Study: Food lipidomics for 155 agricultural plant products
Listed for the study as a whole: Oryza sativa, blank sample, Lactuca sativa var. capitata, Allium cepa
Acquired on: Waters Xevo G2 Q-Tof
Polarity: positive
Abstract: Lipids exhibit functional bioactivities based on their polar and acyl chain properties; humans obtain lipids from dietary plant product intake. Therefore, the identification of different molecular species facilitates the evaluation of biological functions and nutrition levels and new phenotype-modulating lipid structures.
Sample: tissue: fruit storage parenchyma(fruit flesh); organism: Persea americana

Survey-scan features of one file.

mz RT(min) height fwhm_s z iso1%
1171.0391 10.45 5.4e2 2 - -
794.7062 10.45 5.2e2 6 - -
1197.0528 10.45 4.8e2 7 1 55
485.4224 10.45 3.9e2 4 - -
445.1214 10.45 3.6e2 2 - -
901.8102 10.45 3.2e2 3 - -
149.0236 10.45 1.1e3 41 - -
902.8199 10.45 7.9e2 12 - -
102.0930 10.45 7.0e2 5 - -
1016.9591 10.45 4.3e2 5 - -
107.9670 10.45 3.6e2 4 - -
151.0978 10.45 3.2e2 9 - -
977.8439 10.46 1.6e3 5 1 75
450.3519 10.46 8.7e2 6 - -
478.3864 10.46 6.1e2 9 - -
875.8075 10.46 5.7e2 5 - -
195.1246 10.46 4.5e2 12 - -
416.3744 10.46 4.5e2 5 - -
441.3042 10.46 4.2e2 4 - -
852.8024 10.46 4.2e2 8 - -
847.7504 10.46 3.5e2 6 - -
977.8262 10.47 6.8e2 6 - -
820.7422 10.47 5.6e2 4 - -
1013.9121 10.48 1.6e3 7 - -
908.8607 10.48 1.1e3 5 1 46
149.9369 10.48 6.9e2 3 - -
1197.0215 10.48 5.0e2 5 - -
142.1241 10.48 4.6e2 13 - -
1183.0470 10.48 4.2e2 4 - -
293.1740 10.48 3.4e2 9 - -
198.1631 10.48 3.1e2 9 - -
427.3824 10.50 8.9e2 5 - -
993.8094 10.50 5.0e2 5 - -
199.1694 10.50 3.7e2 9 - -
975.9003 10.51 3.0e3 7 1 70
114.0903 10.51 1.2e3 12 - -
433.3315 10.51 4.5e2 14 - -
139.0462 10.51 3.3e2 12 - -
948.8755 10.52 8.9e2 7 1 77
517.3079 10.52 5.3e2 6 - -
